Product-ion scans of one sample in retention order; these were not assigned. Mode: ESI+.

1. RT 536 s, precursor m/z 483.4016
m/z = 481.4073; intensity = 100,
m/z = 123.0731; intensity = 59,
m/z = 169.0778; intensity = 52,
m/z = 151.1145; intensity = 50,
m/z = 307.2491; intensity = 49,
m/z = 265.1324; intensity = 47,
m/z = 133.1011; intensity = 46,
m/z = 95.0839; intensity = 45,
m/z = 207.1412; intensity = 42,
m/z = 181.1303; intensity = 41,
m/z = 465.4398; intensity = 41,
m/z = 358.1242; intensity = 40,
m/z = 466.3807; intensity = 40,
m/z = 481.5044; intensity = 40

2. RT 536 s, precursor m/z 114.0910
m/z = 114.0917; intensity = 100,
m/z = 97.0664; intensity = 13

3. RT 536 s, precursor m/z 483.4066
m/z = 481.3885; intensity = 100,
m/z = 227.2481; intensity = 50,
m/z = 135.1151; intensity = 37,
m/z = 97.1016; intensity = 32,
m/z = 249.1765; intensity = 31,
m/z = 313.1593; intensity = 30,
m/z = 118.1184; intensity = 28,
m/z = 455.3321; intensity = 27,
m/z = 256.2535; intensity = 26,
m/z = 206.1486; intensity = 24,
m/z = 432.2624; intensity = 23,
m/z = 93.0662; intensity = 23,
m/z = 255.0780; intensity = 23,
m/z = 387.2382; intensity = 22

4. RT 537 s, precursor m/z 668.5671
m/z = 285.2800; intensity = 100,
m/z = 651.5370; intensity = 88,
m/z = 665.5388; intensity = 64,
m/z = 117.0902; intensity = 63,
m/z = 411.3632; intensity = 61,
m/z = 652.5456; intensity = 56,
m/z = 175.1283; intensity = 52,
m/z = 398.3846; intensity = 46,
m/z = 335.1867; intensity = 43,
m/z = 286.2810; intensity = 42,
m/z = 90.0610; intensity = 41,
m/z = 666.5283; intensity = 39,
m/z = 233.1777; intensity = 38,
m/z = 273.2100; intensity = 38

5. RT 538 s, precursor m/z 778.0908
m/z = 775.5936; intensity = 100,
m/z = 693.9902; intensity = 94,
m/z = 778.0859; intensity = 64,
m/z = 736.0359; intensity = 62,
m/z = 776.5873; intensity = 53,
m/z = 561.9699; intensity = 28,
m/z = 469.9606; intensity = 20,
m/z = 175.1375; intensity = 16,
m/z = 317.9402; intensity = 15,
m/z = 694.9906; intensity = 15,
m/z = 176.1344; intensity = 13,
m/z = 117.0892; intensity = 12,
m/z = 299.0535; intensity = 11,
m/z = 449.9503; intensity = 11

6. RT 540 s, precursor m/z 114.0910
m/z = 114.0903; intensity = 100,
m/z = 113.9024; intensity = 15

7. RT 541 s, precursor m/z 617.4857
m/z = 273.1847; intensity = 100,
m/z = 313.2774; intensity = 86,
m/z = 287.1989; intensity = 63,
m/z = 599.4550; intensity = 62,
m/z = 600.4678; intensity = 56,
m/z = 205.1481; intensity = 49,
m/z = 281.2427; intensity = 48,
m/z = 281.2573; intensity = 44,
m/z = 227.2346; intensity = 43,
m/z = 287.1616; intensity = 40,
m/z = 209.1571; intensity = 38,
m/z = 161.1228; intensity = 37,
m/z = 407.3863; intensity = 35,
m/z = 233.1851; intensity = 34

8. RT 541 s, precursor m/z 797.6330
m/z = 285.3005; intensity = 100,
m/z = 227.2326; intensity = 77,
m/z = 117.0868; intensity = 54,
m/z = 101.1008; intensity = 44,
m/z = 175.1312; intensity = 44,
m/z = 169.1857; intensity = 43,
m/z = 343.3100; intensity = 43,
m/z = 101.0557; intensity = 42,
m/z = 133.0929; intensity = 41,
m/z = 103.0804; intensity = 40,
m/z = 297.2683; intensity = 36,
m/z = 317.2435; intensity = 36,
m/z = 361.3564; intensity = 35,
m/z = 157.1216; intensity = 33

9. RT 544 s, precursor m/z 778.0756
m/z = 693.9963; intensity = 100,
m/z = 775.5958; intensity = 87,
m/z = 736.0470; intensity = 41,
m/z = 227.2044; intensity = 27,
m/z = 694.9980; intensity = 27,
m/z = 449.9612; intensity = 22,
m/z = 203.1281; intensity = 19,
m/z = 541.9697; intensity = 18,
m/z = 87.0460; intensity = 18,
m/z = 774.5750; intensity = 15,
m/z = 285.2833; intensity = 14,
m/z = 579.9850; intensity = 12,
m/z = 255.2348; intensity = 11,
m/z = 521.9615; intensity = 11

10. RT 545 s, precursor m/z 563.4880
m/z = 313.3114; intensity = 100,
m/z = 255.2710; intensity = 93,
m/z = 197.2283; intensity = 63,
m/z = 563.4812; intensity = 59,
m/z = 117.0882; intensity = 39,
m/z = 371.3370; intensity = 20,
m/z = 113.1326; intensity = 19,
m/z = 175.1328; intensity = 18,
m/z = 314.3094; intensity = 17,
m/z = 127.1464; intensity = 16,
m/z = 233.1690; intensity = 15,
m/z = 141.1752; intensity = 13,
m/z = 256.2637; intensity = 13,
m/z = 176.1319; intensity = 12

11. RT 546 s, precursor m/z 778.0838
m/z = 693.9845; intensity = 100,
m/z = 778.0794; intensity = 26,
m/z = 87.0427; intensity = 22,
m/z = 775.5803; intensity = 17,
m/z = 736.0263; intensity = 14,
m/z = 561.9752; intensity = 13,
m/z = 429.9373; intensity = 9,
m/z = 117.0837; intensity = 9,
m/z = 203.1292; intensity = 8,
m/z = 694.9991; intensity = 8,
m/z = 233.1778; intensity = 7,
m/z = 357.9621; intensity = 7,
m/z = 145.0844; intensity = 6,
m/z = 273.1744; intensity = 5

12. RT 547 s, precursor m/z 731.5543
m/z = 731.5587; intensity = 100,
m/z = 729.5270; intensity = 11,
m/z = 729.5618; intensity = 8,
m/z = 373.2215; intensity = 4,
m/z = 227.2089; intensity = 4,
m/z = 728.4900; intensity = 3,
m/z = 113.0675; intensity = 3,
m/z = 171.1193; intensity = 3,
m/z = 233.1636; intensity = 3,
m/z = 261.2094; intensity = 3,
m/z = 275.1271; intensity = 2,
m/z = 412.3473; intensity = 2,
m/z = 505.3613; intensity = 2,
m/z = 177.1099; intensity = 2

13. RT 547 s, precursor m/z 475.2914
m/z = 419.2395; intensity = 100,
m/z = 251.0367; intensity = 93,
m/z = 251.0491; intensity = 90,
m/z = 307.1143; intensity = 89,
m/z = 363.1674; intensity = 85,
m/z = 475.2871; intensity = 61,
m/z = 252.0451; intensity = 42,
m/z = 419.1885; intensity = 36,
m/z = 308.0955; intensity = 31,
m/z = 364.1730; intensity = 27,
m/z = 107.0874; intensity = 22,
m/z = 291.2200; intensity = 20,
m/z = 167.1445; intensity = 19,
m/z = 189.1627; intensity = 19

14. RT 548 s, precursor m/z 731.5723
m/z = 729.5524; intensity = 100,
m/z = 233.1714; intensity = 25,
m/z = 729.6083; intensity = 23,
m/z = 175.1336; intensity = 23,
m/z = 269.2543; intensity = 19,
m/z = 729.4888; intensity = 17,
m/z = 297.2769; intensity = 17,
m/z = 117.0874; intensity = 16,
m/z = 177.1512; intensity = 13,
m/z = 419.3803; intensity = 12,
m/z = 299.0632; intensity = 12,
m/z = 346.2092; intensity = 11,
m/z = 133.1005; intensity = 11,
m/z = 373.2228; intensity = 11

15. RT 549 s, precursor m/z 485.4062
m/z = 271.1796; intensity = 100,
m/z = 485.4124; intensity = 51,
m/z = 272.1714; intensity = 24,
m/z = 189.1633; intensity = 20,
m/z = 272.1958; intensity = 12,
m/z = 257.2105; intensity = 11,
m/z = 175.1332; intensity = 10,
m/z = 91.0601; intensity = 9,
m/z = 283.1844; intensity = 9,
m/z = 483.2421; intensity = 9,
m/z = 273.2026; intensity = 9,
m/z = 191.1017; intensity = 9,
m/z = 369.3203; intensity = 8,
m/z = 95.0783; intensity = 8

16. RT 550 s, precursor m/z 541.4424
m/z = 257.2321; intensity = 100,
m/z = 121.1066; intensity = 95,
m/z = 133.1081; intensity = 95,
m/z = 117.0933; intensity = 87,
m/z = 371.0866; intensity = 83,
m/z = 185.1420; intensity = 79,
m/z = 235.0829; intensity = 77,
m/z = 257.1940; intensity = 65,
m/z = 539.4182; intensity = 65,
m/z = 123.0727; intensity = 63,
m/z = 221.1364; intensity = 63,
m/z = 239.0876; intensity = 63,
m/z = 141.1677; intensity = 62,
m/z = 373.0952; intensity = 62

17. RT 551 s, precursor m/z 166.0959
m/z = 166.0961; intensity = 100

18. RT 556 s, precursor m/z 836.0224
m/z = 833.6279; intensity = 100,
m/z = 836.0173; intensity = 66,
m/z = 807.9854; intensity = 44,
m/z = 255.2250; intensity = 18,
m/z = 283.2686; intensity = 17,
m/z = 175.1335; intensity = 17,
m/z = 99.0744; intensity = 16,
m/z = 177.1376; intensity = 13,
m/z = 82.0355; intensity = 13,
m/z = 233.1723; intensity = 12,
m/z = 543.9701; intensity = 12,
m/z = 343.3260; intensity = 11,
m/z = 115.1088; intensity = 11,
m/z = 227.2384; intensity = 10

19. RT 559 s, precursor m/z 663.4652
m/z = 663.4628; intensity = 100,
m/z = 495.2710; intensity = 63,
m/z = 439.2069; intensity = 42,
m/z = 551.3314; intensity = 42,
m/z = 327.0783; intensity = 28,
m/z = 383.1440; intensity = 23,
m/z = 607.3950; intensity = 18,
m/z = 608.4009; intensity = 15,
m/z = 552.3369; intensity = 14,
m/z = 496.2727; intensity = 12,
m/z = 384.1491; intensity = 8,
m/z = 213.1851; intensity = 8,
m/z = 440.2212; intensity = 7,
m/z = 281.2427; intensity = 6

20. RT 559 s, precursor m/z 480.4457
m/z = 226.2207; intensity = 100,
m/z = 244.2322; intensity = 41,
m/z = 227.2208; intensity = 17,
m/z = 480.4443; intensity = 13,
m/z = 254.2460; intensity = 7,
m/z = 245.2321; intensity = 5,
m/z = 175.1472; intensity = 5,
m/z = 163.0971; intensity = 4,
m/z = 97.0629; intensity = 4,
m/z = 117.0897; intensity = 4,
m/z = 169.0923; intensity = 4,
m/z = 167.1450; intensity = 4,
m/z = 245.2104; intensity = 4,
m/z = 273.1300; intensity = 4

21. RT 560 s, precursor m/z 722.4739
m/z = 663.4561; intensity = 100,
m/z = 664.4640; intensity = 45,
m/z = 495.2702; intensity = 40,
m/z = 439.2061; intensity = 33,
m/z = 607.3969; intensity = 32,
m/z = 551.3337; intensity = 28,
m/z = 383.1452; intensity = 24,
m/z = 327.0775; intensity = 19,
m/z = 552.3306; intensity = 17,
m/z = 665.4706; intensity = 15,
m/z = 496.2712; intensity = 15,
m/z = 608.4006; intensity = 14,
m/z = 440.2186; intensity = 8,
m/z = 720.5153; intensity = 7

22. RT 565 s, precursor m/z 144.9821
m/z = 144.9857; intensity = 100,
m/z = 121.9693; intensity = 88,
m/z = 131.9690; intensity = 14,
m/z = 122.9776; intensity = 12,
m/z = 103.9538; intensity = 10,
m/z = 121.9436; intensity = 9,
m/z = 117.0614; intensity = 6

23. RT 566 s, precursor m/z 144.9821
m/z = 121.9685; intensity = 100,
m/z = 131.9644; intensity = 16,
m/z = 103.9619; intensity = 7

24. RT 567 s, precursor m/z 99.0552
m/z = 99.0552; intensity = 100

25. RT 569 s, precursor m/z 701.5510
m/z = 701.5505; intensity = 100,
m/z = 699.5286; intensity = 39,
m/z = 283.2552; intensity = 10,
m/z = 161.1223; intensity = 8,
m/z = 103.0783; intensity = 7,
m/z = 175.1208; intensity = 7,
m/z = 177.1090; intensity = 6,
m/z = 297.2482; intensity = 5,
m/z = 423.2328; intensity = 5,
m/z = 142.1065; intensity = 5,
m/z = 361.3057; intensity = 5,
m/z = 215.1308; intensity = 5,
m/z = 199.0865; intensity = 5,
m/z = 295.1813; intensity = 5

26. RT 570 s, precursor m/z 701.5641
m/z = 701.5666; intensity = 100,
m/z = 699.5690; intensity = 31,
m/z = 699.0454; intensity = 14,
m/z = 87.0404; intensity = 12,
m/z = 130.1213; intensity = 11,
m/z = 258.1830; intensity = 11,
m/z = 233.1757; intensity = 11,
m/z = 289.2076; intensity = 10,
m/z = 265.0993; intensity = 10,
m/z = 419.2509; intensity = 10,
m/z = 89.0613; intensity = 10,
m/z = 175.1286; intensity = 10,
m/z = 698.5634; intensity = 10,
m/z = 283.1765; intensity = 9

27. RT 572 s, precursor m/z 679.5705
m/z = 255.2709; intensity = 100,
m/z = 233.1786; intensity = 53,
m/z = 173.1619; intensity = 40,
m/z = 175.1314; intensity = 38,
m/z = 313.3097; intensity = 37,
m/z = 601.4640; intensity = 31,
m/z = 117.0910; intensity = 30,
m/z = 227.2010; intensity = 28,
m/z = 197.2220; intensity = 25,
m/z = 677.4308; intensity = 24,
m/z = 116.0626; intensity = 24,
m/z = 161.1181; intensity = 22,
m/z = 597.9631; intensity = 22,
m/z = 282.2444; intensity = 20

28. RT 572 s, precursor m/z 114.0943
m/z = 114.0909; intensity = 100,
m/z = 114.0574; intensity = 14

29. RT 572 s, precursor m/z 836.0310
m/z = 836.0377; intensity = 100,
m/z = 808.9990; intensity = 29,
m/z = 313.3215; intensity = 28,
m/z = 808.0275; intensity = 27,
m/z = 583.9672; intensity = 26,
m/z = 117.0887; intensity = 24,
m/z = 357.1483; intensity = 23,
m/z = 425.2592; intensity = 23,
m/z = 223.1539; intensity = 22,
m/z = 410.1619; intensity = 22,
m/z = 236.9648; intensity = 20,
m/z = 297.2829; intensity = 20,
m/z = 157.0911; intensity = 19,
m/z = 295.1791; intensity = 19

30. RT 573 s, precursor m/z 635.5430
m/z = 327.3279; intensity = 100,
m/z = 117.0884; intensity = 84,
m/z = 269.2803; intensity = 66,
m/z = 557.4415; intensity = 52,
m/z = 385.3658; intensity = 49,
m/z = 212.2460; intensity = 27,
m/z = 327.2846; intensity = 26,
m/z = 270.2900; intensity = 23,
m/z = 328.3228; intensity = 22,
m/z = 205.1344; intensity = 19,
m/z = 385.4052; intensity = 18,
m/z = 211.2535; intensity = 17,
m/z = 234.1743; intensity = 16,
m/z = 558.4326; intensity = 16

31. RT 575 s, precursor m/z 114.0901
m/z = 114.0911; intensity = 100,
m/z = 114.1182; intensity = 12,
m/z = 113.0639; intensity = 10

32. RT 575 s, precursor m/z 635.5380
m/z = 269.2761; intensity = 100,
m/z = 175.1293; intensity = 61,
m/z = 635.5424; intensity = 55,
m/z = 557.4240; intensity = 50,
m/z = 385.3695; intensity = 48,
m/z = 211.2435; intensity = 47,
m/z = 557.4747; intensity = 46,
m/z = 328.3266; intensity = 33,
m/z = 113.1302; intensity = 30,
m/z = 137.0937; intensity = 29,
m/z = 117.0914; intensity = 26,
m/z = 327.3027; intensity = 25,
m/z = 327.3325; intensity = 24,
m/z = 270.2094; intensity = 21

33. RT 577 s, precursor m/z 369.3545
m/z = 369.3538; intensity = 100,
m/z = 161.1267; intensity = 38,
m/z = 285.0250; intensity = 35,
m/z = 135.1106; intensity = 34,
m/z = 97.0599; intensity = 31,
m/z = 109.0677; intensity = 30,
m/z = 107.0792; intensity = 27,
m/z = 114.0856; intensity = 27,
m/z = 122.1148; intensity = 27,
m/z = 355.0644; intensity = 26,
m/z = 295.1785; intensity = 24,
m/z = 175.1237; intensity = 23,
m/z = 179.1755; intensity = 23,
m/z = 109.0959; intensity = 23

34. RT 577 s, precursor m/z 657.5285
m/z = 655.4982; intensity = 100,
m/z = 292.2153; intensity = 11,
m/z = 209.0823; intensity = 10,
m/z = 355.1064; intensity = 9,
m/z = 162.9816; intensity = 8,
m/z = 175.1269; intensity = 8,
m/z = 237.2308; intensity = 8,
m/z = 169.1962; intensity = 8,
m/z = 81.0288; intensity = 8,
m/z = 243.0862; intensity = 8,
m/z = 127.1279; intensity = 7,
m/z = 165.1205; intensity = 7,
m/z = 285.2719; intensity = 7,
m/z = 366.2487; intensity = 7

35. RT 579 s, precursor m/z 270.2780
m/z = 225.0654; intensity = 100,
m/z = 252.1616; intensity = 99,
m/z = 95.0820; intensity = 93,
m/z = 123.1163; intensity = 80,
m/z = 193.1211; intensity = 72,
m/z = 138.1029; intensity = 67,
m/z = 233.1516; intensity = 64,
m/z = 193.0873; intensity = 62,
m/z = 193.1599; intensity = 57,
m/z = 219.2041; intensity = 41,
m/z = 84.9258; intensity = 23,
m/z = 191.0292; intensity = 22

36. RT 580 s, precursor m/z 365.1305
m/z = 365.1308; intensity = 100,
m/z = 291.1587; intensity = 26,
m/z = 143.0866; intensity = 24,
m/z = 235.0814; intensity = 22,
m/z = 119.0827; intensity = 22,
m/z = 115.1116; intensity = 21,
m/z = 217.1157; intensity = 20,
m/z = 350.2892; intensity = 19,
m/z = 239.1775; intensity = 18,
m/z = 111.1129; intensity = 17,
m/z = 87.0429; intensity = 16,
m/z = 235.1326; intensity = 16,
m/z = 113.0519; intensity = 15,
m/z = 169.0902; intensity = 15

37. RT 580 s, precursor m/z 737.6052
m/z = 313.3080; intensity = 100,
m/z = 255.2616; intensity = 80,
m/z = 371.3571; intensity = 52,
m/z = 117.0847; intensity = 42,
m/z = 735.4361; intensity = 41,
m/z = 241.2072; intensity = 38,
m/z = 233.1764; intensity = 26,
m/z = 314.3032; intensity = 26,
m/z = 737.6011; intensity = 25,
m/z = 101.0992; intensity = 24,
m/z = 175.1189; intensity = 24,
m/z = 269.2559; intensity = 22,
m/z = 132.0954; intensity = 19,
m/z = 115.0675; intensity = 19

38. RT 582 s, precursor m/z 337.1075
m/z = 100.0791; intensity = 100,
m/z = 303.3186; intensity = 82,
m/z = 335.1598; intensity = 69,
m/z = 175.1189; intensity = 63,
m/z = 169.0829; intensity = 54,
m/z = 321.3270; intensity = 42,
m/z = 225.0910; intensity = 41,
m/z = 124.0887; intensity = 27

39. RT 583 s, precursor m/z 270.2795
m/z = 270.2760; intensity = 100,
m/z = 141.1292; intensity = 17,
m/z = 252.1630; intensity = 15,
m/z = 177.0532; intensity = 13,
m/z = 233.1958; intensity = 13,
m/z = 253.1466; intensity = 13,
m/z = 156.0140; intensity = 11,
m/z = 229.0731; intensity = 11,
m/z = 235.1690; intensity = 10,
m/z = 149.1417; intensity = 9,
m/z = 197.0775; intensity = 6,
m/z = 173.1933; intensity = 5,
m/z = 232.1391; intensity = 3

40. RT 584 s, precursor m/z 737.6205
m/z = 313.3129; intensity = 100,
m/z = 255.2673; intensity = 96,
m/z = 117.0896; intensity = 50,
m/z = 197.2266; intensity = 33,
m/z = 233.1788; intensity = 28,
m/z = 371.3514; intensity = 28,
m/z = 314.3130; intensity = 28,
m/z = 735.4670; intensity = 22,
m/z = 175.1409; intensity = 19,
m/z = 407.3023; intensity = 19,
m/z = 310.2317; intensity = 19,
m/z = 173.0955; intensity = 18,
m/z = 263.1794; intensity = 17,
m/z = 309.2310; intensity = 17

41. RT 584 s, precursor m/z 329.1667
m/z = 101.0593; intensity = 100,
m/z = 224.1420; intensity = 92,
m/z = 283.1419; intensity = 83,
m/z = 295.2301; intensity = 83,
m/z = 264.8989; intensity = 74,
m/z = 109.0992; intensity = 72,
m/z = 282.2736; intensity = 72,
m/z = 313.1717; intensity = 70,
m/z = 137.0583; intensity = 63,
m/z = 253.1378; intensity = 57,
m/z = 286.9086; intensity = 54,
m/z = 211.0902; intensity = 48,
m/z = 292.2171; intensity = 45,
m/z = 209.1195; intensity = 40

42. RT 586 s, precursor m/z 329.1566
m/z = 329.1553; intensity = 100,
m/z = 269.1305; intensity = 27,
m/z = 123.0804; intensity = 25,
m/z = 233.2283; intensity = 23,
m/z = 107.0888; intensity = 23,
m/z = 97.0663; intensity = 21,
m/z = 311.1437; intensity = 21,
m/z = 165.0340; intensity = 21,
m/z = 235.1702; intensity = 20,
m/z = 307.2248; intensity = 18,
m/z = 195.1028; intensity = 18,
m/z = 327.1790; intensity = 18,
m/z = 163.0757; intensity = 18,
m/z = 327.3043; intensity = 15

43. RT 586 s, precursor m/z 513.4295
m/z = 513.4328; intensity = 100,
m/z = 271.1758; intensity = 56,
m/z = 305.2513; intensity = 47,
m/z = 272.1760; intensity = 33,
m/z = 253.1638; intensity = 29,
m/z = 326.1683; intensity = 15,
m/z = 510.4084; intensity = 15,
m/z = 337.1350; intensity = 14,
m/z = 409.3271; intensity = 13,
m/z = 214.0232; intensity = 13,
m/z = 287.2520; intensity = 11,
m/z = 495.3680; intensity = 11,
m/z = 201.8610; intensity = 10,
m/z = 288.2640; intensity = 10

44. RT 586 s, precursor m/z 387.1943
m/z = 387.1971; intensity = 100,
m/z = 123.0799; intensity = 27,
m/z = 251.1662; intensity = 21,
m/z = 171.0026; intensity = 19,
m/z = 132.1048; intensity = 19,
m/z = 97.0598; intensity = 17,
m/z = 385.2115; intensity = 17,
m/z = 229.1294; intensity = 17,
m/z = 275.1028; intensity = 15,
m/z = 185.0866; intensity = 14,
m/z = 293.1793; intensity = 12,
m/z = 318.1335; intensity = 11,
m/z = 187.0986; intensity = 11,
m/z = 363.0721; intensity = 11

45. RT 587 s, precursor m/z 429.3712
m/z = 429.3657; intensity = 100,
m/z = 165.0865; intensity = 41,
m/z = 207.1440; intensity = 13,
m/z = 99.0439; intensity = 12,
m/z = 427.2387; intensity = 12,
m/z = 181.0796; intensity = 12,
m/z = 410.2744; intensity = 11,
m/z = 427.1950; intensity = 11,
m/z = 149.0916; intensity = 11,
m/z = 295.1923; intensity = 11,
m/z = 427.3086; intensity = 10,
m/z = 270.2729; intensity = 10,
m/z = 297.1666; intensity = 9,
m/z = 164.0855; intensity = 9

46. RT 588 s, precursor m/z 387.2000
m/z = 86.0997; intensity = 100,
m/z = 339.3490; intensity = 74,
m/z = 206.1167; intensity = 73,
m/z = 327.2569; intensity = 71,
m/z = 338.3466; intensity = 64,
m/z = 385.2435; intensity = 63,
m/z = 95.0914; intensity = 55,
m/z = 138.0968; intensity = 55,
m/z = 266.2052; intensity = 54,
m/z = 341.2007; intensity = 54,
m/z = 183.1396; intensity = 53,
m/z = 239.0870; intensity = 52,
m/z = 311.1897; intensity = 52,
m/z = 312.1243; intensity = 50

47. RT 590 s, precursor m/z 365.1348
m/z = 345.2701; intensity = 100,
m/z = 98.9751; intensity = 92,
m/z = 152.1016; intensity = 88,
m/z = 339.1623; intensity = 86,
m/z = 293.1494; intensity = 84,
m/z = 273.1740; intensity = 79,
m/z = 247.1246; intensity = 72,
m/z = 251.1689; intensity = 64,
m/z = 335.0177; intensity = 64,
m/z = 101.0538; intensity = 62,
m/z = 287.1658; intensity = 61,
m/z = 280.0407; intensity = 59,
m/z = 265.1809; intensity = 54,
m/z = 363.2549; intensity = 53

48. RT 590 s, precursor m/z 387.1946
m/z = 385.1671; intensity = 100,
m/z = 255.1219; intensity = 91,
m/z = 385.2183; intensity = 63,
m/z = 327.1339; intensity = 60,
m/z = 147.1193; intensity = 59,
m/z = 297.2735; intensity = 54,
m/z = 385.2444; intensity = 52,
m/z = 308.0043; intensity = 46,
m/z = 385.2821; intensity = 43,
m/z = 160.1203; intensity = 39,
m/z = 197.1194; intensity = 39,
m/z = 177.0779; intensity = 36,
m/z = 283.1389; intensity = 33,
m/z = 198.2258; intensity = 26

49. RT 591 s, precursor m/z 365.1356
m/z = 365.1305; intensity = 100,
m/z = 197.0978; intensity = 25,
m/z = 363.2317; intensity = 16,
m/z = 111.0397; intensity = 16,
m/z = 307.1801; intensity = 16,
m/z = 345.2488; intensity = 13,
m/z = 264.1682; intensity = 13,
m/z = 363.1676; intensity = 12,
m/z = 196.1086; intensity = 11,
m/z = 191.1432; intensity = 10,
m/z = 265.2097; intensity = 10,
m/z = 348.3016; intensity = 9,
m/z = 289.2886; intensity = 9,
m/z = 363.3371; intensity = 9

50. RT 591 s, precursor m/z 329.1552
m/z = 97.0997; intensity = 100,
m/z = 311.2340; intensity = 100,
m/z = 229.0941; intensity = 89,
m/z = 113.0610; intensity = 88,
m/z = 327.0846; intensity = 88,
m/z = 327.2389; intensity = 84,
m/z = 133.1049; intensity = 80,
m/z = 153.1001; intensity = 78,
m/z = 123.0771; intensity = 75,
m/z = 283.1654; intensity = 75,
m/z = 309.1671; intensity = 67,
m/z = 271.0923; intensity = 61,
m/z = 295.2337; intensity = 56,
m/z = 252.1306; intensity = 55

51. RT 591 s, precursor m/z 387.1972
m/z = 387.2010; intensity = 100,
m/z = 113.0698; intensity = 23,
m/z = 210.0105; intensity = 21,
m/z = 341.1938; intensity = 20,
m/z = 132.0976; intensity = 19,
m/z = 385.1789; intensity = 17,
m/z = 354.1700; intensity = 17,
m/z = 370.2755; intensity = 17,
m/z = 385.3035; intensity = 15,
m/z = 99.0415; intensity = 13,
m/z = 255.1197; intensity = 13,
m/z = 265.2092; intensity = 13,
m/z = 281.0476; intensity = 12,
m/z = 171.0622; intensity = 11

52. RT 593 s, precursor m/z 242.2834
m/z = 242.2830; intensity = 100,
m/z = 242.1384; intensity = 9

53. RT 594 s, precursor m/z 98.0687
m/z = 98.0681; intensity = 100,
m/z = 98.0293; intensity = 12

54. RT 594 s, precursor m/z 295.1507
m/z = 295.1499; intensity = 100,
m/z = 219.1395; intensity = 14,
m/z = 99.0418; intensity = 12,
m/z = 237.0954; intensity = 10,
m/z = 293.1864; intensity = 8,
m/z = 260.2202; intensity = 8,
m/z = 293.1298; intensity = 4

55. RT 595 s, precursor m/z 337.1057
m/z = 337.1046; intensity = 100,
m/z = 335.2267; intensity = 11,
m/z = 335.1954; intensity = 8,
m/z = 185.1321; intensity = 5,
m/z = 277.1813; intensity = 4,
m/z = 246.0629; intensity = 4,
m/z = 263.1624; intensity = 3,
m/z = 179.0914; intensity = 3,
m/z = 200.8603; intensity = 3,
m/z = 200.1203; intensity = 3,
m/z = 270.8369; intensity = 3,
m/z = 308.9229; intensity = 2,
m/z = 335.1204; intensity = 2,
m/z = 280.9159; intensity = 2

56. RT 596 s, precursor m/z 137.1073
m/z = 137.1047; intensity = 100,
m/z = 136.1101; intensity = 58

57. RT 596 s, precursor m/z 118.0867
m/z = 118.0840; intensity = 100,
m/z = 98.9495; intensity = 44,
m/z = 98.9354; intensity = 19,
m/z = 80.9361; intensity = 7

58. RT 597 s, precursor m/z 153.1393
m/z = 153.1412; intensity = 100,
m/z = 115.9677; intensity = 9,
m/z = 147.0396; intensity = 8,
m/z = 131.9774; intensity = 6

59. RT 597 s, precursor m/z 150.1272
m/z = 128.0207; intensity = 100,
m/z = 126.9758; intensity = 90,
m/z = 150.1305; intensity = 63,
m/z = 131.9716; intensity = 39,
m/z = 94.9455; intensity = 34,
m/z = 146.0290; intensity = 34,
m/z = 137.9907; intensity = 32,
m/z = 144.9820; intensity = 32,
m/z = 126.9927; intensity = 30,
m/z = 122.9673; intensity = 28,
m/z = 140.9445; intensity = 27,
m/z = 105.9649; intensity = 26,
m/z = 134.9780; intensity = 16

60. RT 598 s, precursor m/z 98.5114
m/z = 87.0066; intensity = 100,
m/z = 88.0047; intensity = 48,
m/z = 84.9465; intensity = 25,
m/z = 86.0109; intensity = 25,
m/z = 95.0159; intensity = 17,
m/z = 96.0140; intensity = 14,
m/z = 90.9522; intensity = 10,
m/z = 92.9516; intensity = 9,
m/z = 88.9336; intensity = 6

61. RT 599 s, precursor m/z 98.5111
m/z = 87.0067; intensity = 100,
m/z = 96.0127; intensity = 39,
m/z = 78.0036; intensity = 36,
m/z = 90.9497; intensity = 25,
m/z = 92.9553; intensity = 24,
m/z = 88.0060; intensity = 23,
m/z = 77.9005; intensity = 22,
m/z = 89.9491; intensity = 18,
m/z = 87.8712; intensity = 4

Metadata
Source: Homo sapiens
Mass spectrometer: maXis
Preparation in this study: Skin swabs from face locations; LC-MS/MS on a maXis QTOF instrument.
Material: facial skin swab
Time: end of washout, week 4
Treatment: no cleanser (washout, water only)
Study: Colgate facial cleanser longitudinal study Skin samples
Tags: Facial cleanser, skin, temporal
MassIVE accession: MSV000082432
